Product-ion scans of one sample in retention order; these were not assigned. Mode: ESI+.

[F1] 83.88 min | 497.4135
108.0450, 10%
218.1914, 11%
246.1855, 53%
325.2272, 16%
465.3844, 100%
497.4074, 10%

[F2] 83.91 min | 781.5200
73.9454, 5%
77.9155, 5%
122.9583, 5%
231.0797, 5%
273.7141, 6%
277.2626, 7%
329.0194, 6%
564.3347, 8%
749.4889, 38%
781.5155, 100%

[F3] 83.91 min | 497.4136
108.0451, 5%
162.1283, 5%
218.1902, 14%
222.1846, 4%
246.1859, 52%
262.2180, 5%
325.2265, 17%
465.3848, 100%

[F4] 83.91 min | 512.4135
231.1758, 6%
248.2009, 100%
259.1693, 30%
452.3904, 20%
480.3856, 16%

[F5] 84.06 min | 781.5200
59.0501, 9%
102.8996, 7%
348.3583, 7%
749.4898, 47%
758.9614, 7%
781.5160, 100%

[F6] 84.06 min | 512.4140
231.1749, 10%
248.2008, 100%
249.2040, 20%
259.1690, 16%
452.3909, 17%
480.3813, 17%

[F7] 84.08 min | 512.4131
231.1759, 5%
248.2009, 100%
249.2036, 17%
259.1693, 18%
452.3885, 26%
480.3871, 20%

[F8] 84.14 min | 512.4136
102.8668, 4%
120.0822, 4%
193.8304, 4%
231.1755, 6%
248.2008, 100%
249.2054, 27%
259.1690, 19%
262.1384, 4%
414.4034, 5%
452.3896, 18%
480.3837, 17%

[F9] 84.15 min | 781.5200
57.0459, 5%
71.1025, 5%
111.9594, 7%
173.1395, 7%
749.4879, 50%
781.5154, 100%

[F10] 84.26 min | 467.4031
80.0503, 4%
218.1901, 8%
246.1853, 24%
248.2010, 100%
467.4002, 77%

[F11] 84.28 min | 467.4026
218.1905, 9%
246.1854, 26%
248.2010, 100%
467.4002, 83%

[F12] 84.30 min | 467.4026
80.0502, 5%
218.1904, 10%
220.2063, 4%
246.1854, 25%
248.2009, 100%
467.4000, 70%

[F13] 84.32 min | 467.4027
80.0502, 5%
218.1904, 11%
220.2065, 5%
246.1852, 26%
248.2009, 100%
467.4000, 64%

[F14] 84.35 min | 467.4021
218.1904, 10%
220.2061, 5%
246.1854, 30%
248.2009, 100%
467.4002, 79%

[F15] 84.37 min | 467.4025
218.1903, 11%
220.2054, 5%
246.1852, 32%
248.2008, 100%
467.4000, 87%

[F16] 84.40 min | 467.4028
218.1905, 9%
220.2064, 5%
246.1852, 26%
248.2009, 100%
467.4001, 89%

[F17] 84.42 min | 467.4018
80.0504, 4%
218.1904, 9%
220.2061, 5%
246.1854, 24%
248.2008, 100%
467.4001, 76%

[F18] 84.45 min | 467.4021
80.0503, 4%
218.1906, 9%
220.2063, 5%
246.1853, 23%
248.2010, 100%
467.4002, 65%

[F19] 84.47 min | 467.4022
218.1905, 8%
220.2062, 4%
246.1853, 23%
248.2009, 100%
467.4000, 81%

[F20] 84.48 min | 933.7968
246.1858, 14%
248.2008, 52%
467.4003, 100%

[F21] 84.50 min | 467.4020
218.1906, 8%
220.2060, 5%
246.1853, 23%
248.2009, 100%
467.4000, 80%

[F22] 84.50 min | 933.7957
246.1850, 13%
248.2010, 51%
467.4002, 100%

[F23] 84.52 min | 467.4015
80.0503, 4%
218.1904, 9%
246.1852, 23%
248.2008, 100%
467.4001, 71%

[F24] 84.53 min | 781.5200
78.0554, 7%
112.8411, 7%
117.9689, 7%
322.9465, 7%
328.0977, 6%
462.6567, 7%
749.4876, 40%
781.5137, 100%

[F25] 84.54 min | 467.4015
80.0504, 5%
218.1903, 9%
220.2059, 5%
246.1853, 22%
248.2009, 100%
467.4001, 63%

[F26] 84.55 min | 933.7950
246.1852, 11%
248.2010, 48%
467.4002, 100%

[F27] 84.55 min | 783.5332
66.9365, 5%
151.9895, 5%
253.8578, 5%
267.7746, 6%
328.9804, 6%
361.1785, 5%
437.9989, 6%
483.1103, 5%
540.7958, 5%
751.5051, 56%
783.5305, 100%

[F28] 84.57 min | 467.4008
80.0503, 5%
218.1904, 9%
220.2058, 5%
246.1853, 21%
248.2008, 100%
467.3999, 63%

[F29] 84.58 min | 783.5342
144.0774, 8%
430.7796, 7%
600.4471, 6%
739.3535, 7%
751.5015, 40%
783.5294, 100%

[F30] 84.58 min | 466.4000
67.0854, 4%
111.0258, 5%
146.1788, 5%
218.1911, 20%
311.2122, 18%
409.3220, 100%
423.3385, 10%

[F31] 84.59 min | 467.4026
80.0503, 4%
218.1906, 8%
220.2064, 5%
246.1854, 21%
248.2009, 100%
467.4002, 67%

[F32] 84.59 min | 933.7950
246.1857, 14%
248.2012, 48%
467.4003, 100%

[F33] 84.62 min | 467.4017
80.0503, 5%
218.1906, 9%
220.2061, 5%
246.1854, 20%
248.2009, 100%
467.4001, 68%

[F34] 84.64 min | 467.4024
80.0504, 5%
218.1906, 9%
220.2061, 4%
246.1853, 22%
248.2009, 100%
467.4001, 79%

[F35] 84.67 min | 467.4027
80.0505, 5%
218.1906, 10%
220.2072, 5%
246.1854, 21%
248.2009, 100%
467.3999, 71%

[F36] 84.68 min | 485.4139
222.2210, 7%
412.3972, 20%
440.3900, 100%
485.4122, 30%

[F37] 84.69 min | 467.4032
246.1852, 21%
248.2008, 100%
467.3999, 80%

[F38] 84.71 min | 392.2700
78.9700, 1%
149.0234, 13%
150.0268, 3%
167.0347, 1%
170.0547, 1%
178.2121, 1%
235.0869, 1%
258.2665, 2%
314.1764, 1%
321.1837, 2%
321.6854, 2%
322.1918, 3%
334.3249, 1%
392.2696, 100%

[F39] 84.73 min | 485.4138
222.2233, 5%
412.3941, 18%
440.3891, 100%
485.4153, 26%

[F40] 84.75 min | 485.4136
222.2211, 4%
412.3957, 17%
440.3889, 100%
467.3965, 5%
485.4098, 19%

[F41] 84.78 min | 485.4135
222.2218, 10%
412.3948, 11%
440.3891, 100%
467.3992, 5%
485.4133, 35%

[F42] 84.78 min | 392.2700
72.0898, 1%
89.9984, 1%
108.0674, 2%
108.0750, 1%
124.0859, 1%
149.0233, 16%
150.0272, 6%
212.1006, 1%
242.7710, 2%
321.6866, 2%
322.1909, 6%
335.1942, 2%
392.2695, 100%

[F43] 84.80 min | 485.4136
222.2222, 5%
412.3958, 11%
440.3894, 100%
467.4020, 4%
485.4129, 22%

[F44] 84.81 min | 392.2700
57.0707, 1%
96.0751, 1%
149.0235, 11%
150.0268, 5%
315.1825, 2%
322.1925, 5%
392.2691, 100%

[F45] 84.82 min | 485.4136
234.2223, 4%
412.3918, 17%
440.3890, 100%
485.4105, 17%

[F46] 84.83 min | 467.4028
70.0787, 2%
95.0862, 3%
141.0840, 2%
162.8113, 2%
220.2060, 10%
234.2201, 3%
246.1861, 5%
248.2010, 17%
325.0641, 2%
368.4118, 2%
467.3999, 100%

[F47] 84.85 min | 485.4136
222.2230, 8%
234.2223, 5%
412.3952, 12%
440.3892, 100%
467.4028, 6%
468.3887, 5%
485.4116, 20%

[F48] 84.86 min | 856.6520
65.9080, 6%
93.9666, 5%
98.9983, 5%
104.9184, 6%
153.0336, 6%
347.7162, 6%
412.9330, 10%
609.4495, 90%
856.6428, 100%

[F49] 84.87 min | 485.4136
222.2219, 7%
234.2223, 6%
412.3944, 12%
440.3891, 100%
467.3995, 6%
485.4119, 18%

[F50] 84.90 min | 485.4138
222.2222, 12%
412.3924, 18%
440.3889, 100%
467.3951, 4%
468.3795, 4%
485.4111, 22%

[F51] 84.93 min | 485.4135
215.8665, 4%
222.2222, 7%
412.3932, 16%
422.3770, 5%
440.3888, 100%
467.3991, 6%
485.4109, 31%

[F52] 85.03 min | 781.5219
75.9782, 4%
88.9811, 6%
127.0016, 5%
142.1891, 5%
179.8666, 5%
326.8156, 5%
564.3339, 6%
570.9415, 5%
749.4897, 47%
781.5155, 100%

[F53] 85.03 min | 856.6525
125.8317, 6%
163.9310, 6%
377.0860, 5%
387.9962, 6%
485.5275, 7%
533.0059, 6%
609.4510, 61%
635.4299, 7%
856.6475, 100%

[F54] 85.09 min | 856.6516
226.0195, 5%
609.4520, 71%
668.5201, 6%
856.6468, 100%

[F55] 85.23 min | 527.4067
232.2062, 100%
248.2009, 49%
329.2225, 18%

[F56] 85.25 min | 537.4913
57.0710, 72%
67.0552, 26%
69.0709, 59%
71.0865, 74%
81.0708, 83%
83.0864, 56%
85.1020, 41%
95.0863, 100%
97.1021, 46%
109.1019, 64%
111.1174, 27%
123.1171, 33%
137.1330, 20%
537.4874, 63%

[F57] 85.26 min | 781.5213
67.0712, 5%
70.0893, 6%
460.6704, 8%
496.5080, 8%
526.0175, 8%
532.3058, 10%
749.4971, 50%
781.5153, 100%

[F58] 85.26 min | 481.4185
80.0502, 12%
94.9910, 5%
111.0282, 6%
218.1904, 13%
234.2213, 51%
246.1850, 39%
262.2165, 100%
298.8041, 6%
334.3020, 6%
481.4202, 92%

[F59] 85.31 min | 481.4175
74.0940, 4%
75.9669, 4%
80.0504, 10%
99.1075, 5%
234.2219, 32%
246.1858, 29%
262.2165, 90%
448.5465, 5%
453.3844, 8%
481.4191, 100%

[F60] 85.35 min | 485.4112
81.0711, 1%
224.1990, 1%
236.1995, 8%
248.2013, 1%
250.2159, 20%
303.2433, 2%
331.8620, 1%
338.9582, 1%
440.3880, 6%
457.4150, 3%
467.3992, 12%
468.3867, 5%
485.4103, 100%

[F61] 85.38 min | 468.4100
120.0815, 4%
148.8280, 2%
179.9807, 2%
327.2431, 49%
328.2516, 26%
341.2581, 40%
390.9424, 2%
397.3204, 4%
411.3367, 3%
425.3495, 3%
460.4299, 2%
468.4070, 100%

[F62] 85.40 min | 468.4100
120.0812, 8%
232.2070, 3%
327.2429, 77%
327.2812, 4%
328.2505, 31%
341.2587, 57%
397.3215, 7%
425.3540, 3%
468.4071, 100%

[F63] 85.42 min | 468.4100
120.0812, 12%
327.2427, 91%
328.2506, 44%
341.2590, 70%
397.3185, 4%
425.3526, 7%
468.4071, 100%

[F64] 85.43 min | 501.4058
224.2007, 4%
236.2009, 23%
266.2117, 25%
319.2391, 4%
327.2437, 21%
328.2515, 15%
341.2610, 21%
343.2396, 16%
456.3834, 17%
468.4081, 100%
483.3940, 12%
484.3872, 4%

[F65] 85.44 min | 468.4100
120.0812, 9%
327.2427, 93%
328.2506, 38%
341.2584, 67%
425.3526, 7%
468.4074, 100%

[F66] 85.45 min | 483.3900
224.2013, 7%
260.2006, 42%
268.1693, 7%
274.2167, 18%
286.2164, 4%
312.2327, 4%
343.2384, 4%
455.3997, 94%
465.3842, 38%
483.3940, 100%

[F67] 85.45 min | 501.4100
236.2009, 19%
266.2123, 31%
327.2431, 24%
328.2525, 12%
341.2590, 18%
343.2398, 13%
456.3878, 14%
468.4071, 100%
483.3981, 13%
484.3940, 5%

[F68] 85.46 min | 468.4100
120.0812, 9%
201.1021, 3%
327.2430, 74%
328.2506, 33%
341.2587, 64%
369.2906, 3%
425.3539, 6%
468.4071, 100%

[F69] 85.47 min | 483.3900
224.2006, 4%
260.2010, 50%
268.1694, 14%
274.2167, 16%
302.2112, 7%
312.2308, 6%
328.2295, 4%
455.4002, 100%
465.3855, 29%
483.3942, 99%

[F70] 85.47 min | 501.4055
79.8936, 6%
83.0323, 5%
226.8460, 6%
236.2022, 27%
266.2119, 34%
318.8228, 6%
327.2427, 37%
328.2496, 22%
341.2578, 22%
343.2391, 9%
456.3850, 22%
468.4065, 100%
474.3376, 6%

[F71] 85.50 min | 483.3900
64.8978, 4%
78.9191, 4%
124.1016, 4%
135.9596, 4%
260.2007, 35%
274.2183, 8%
286.2172, 7%
416.2448, 5%
455.4003, 100%
465.3861, 27%
483.3952, 81%

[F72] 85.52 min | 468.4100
56.9831, 4%
81.9007, 4%
120.0813, 7%
135.8833, 4%
137.1673, 5%
201.1018, 5%
315.2439, 7%
327.2432, 89%
328.2503, 30%
341.2579, 62%
468.4062, 100%

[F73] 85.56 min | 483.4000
260.2012, 6%
286.2172, 12%
312.2319, 8%
455.4001, 100%
483.3945, 50%

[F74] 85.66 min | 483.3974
286.2161, 13%
312.2319, 10%
438.3723, 4%
455.3999, 100%
483.3947, 43%

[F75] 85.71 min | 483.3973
286.2164, 12%
312.2322, 11%
455.3999, 100%
483.3949, 41%

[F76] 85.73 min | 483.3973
286.2166, 13%
312.2321, 11%
455.3998, 100%
483.3948, 41%

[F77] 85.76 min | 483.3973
286.2163, 11%
312.2319, 11%
455.3999, 100%
483.3947, 44%

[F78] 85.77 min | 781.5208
74.0679, 5%
74.9078, 5%
99.1056, 6%
106.0429, 6%
532.3037, 11%
619.4371, 9%
749.4847, 46%
781.5164, 100%

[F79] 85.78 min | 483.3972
286.2170, 12%
312.2321, 11%
438.3736, 4%
455.3999, 100%
483.3949, 43%

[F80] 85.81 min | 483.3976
286.2162, 11%
312.2324, 10%
438.3733, 4%
455.3997, 100%
483.3945, 45%

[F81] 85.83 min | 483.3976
286.2177, 13%
312.2333, 5%
455.3996, 100%
483.3942, 47%

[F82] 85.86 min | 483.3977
196.9333, 7%
260.2003, 16%
286.2168, 12%
384.1824, 7%
455.4004, 100%
471.6513, 7%
483.3912, 75%

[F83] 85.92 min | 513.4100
178.1226, 7%
192.1383, 10%
216.1753, 7%
248.2008, 100%
280.2281, 5%
290.2110, 42%
345.0306, 4%
495.3912, 5%
513.4052, 23%

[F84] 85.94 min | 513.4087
109.1015, 4%
178.1237, 12%
192.1386, 20%
248.2007, 100%
258.1851, 4%
290.2110, 43%
481.3794, 6%
513.4045, 14%

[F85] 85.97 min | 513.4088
178.1230, 14%
192.1386, 19%
216.1755, 6%
248.2009, 100%
290.2112, 38%

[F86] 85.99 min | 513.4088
178.1223, 14%
192.1382, 23%
248.2007, 100%
280.2282, 4%
290.2115, 41%
481.3801, 9%
495.3946, 5%
513.4055, 14%

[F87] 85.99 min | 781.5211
92.9480, 6%
137.9302, 6%
156.1408, 7%
237.0486, 9%
458.0258, 8%
564.3238, 11%
635.2786, 8%
749.4860, 41%
764.7508, 9%
781.5145, 100%

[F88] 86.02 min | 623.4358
376.2381, 40%
378.2527, 5%
406.2509, 16%
577.5533, 5%
623.4284, 100%

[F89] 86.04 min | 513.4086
135.1173, 8%
178.1228, 16%
192.1382, 19%
248.2008, 100%
290.2111, 39%
481.3785, 9%
513.4077, 22%

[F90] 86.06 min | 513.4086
81.0708, 5%
95.0866, 4%
135.1172, 11%
178.1231, 15%
192.1386, 18%
248.2008, 100%
290.2111, 32%
481.3801, 11%
513.4044, 19%

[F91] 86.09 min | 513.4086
81.0706, 7%
178.1227, 16%
192.1387, 19%
216.1756, 5%
248.2010, 100%
248.2253, 5%
290.2113, 33%
513.4024, 17%

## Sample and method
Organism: Streptomyces coelicolor
Mass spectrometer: Diones UltiMate 3000
Preparation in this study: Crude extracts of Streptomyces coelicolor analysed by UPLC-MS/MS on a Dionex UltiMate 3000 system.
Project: Streptomyces data August 2019
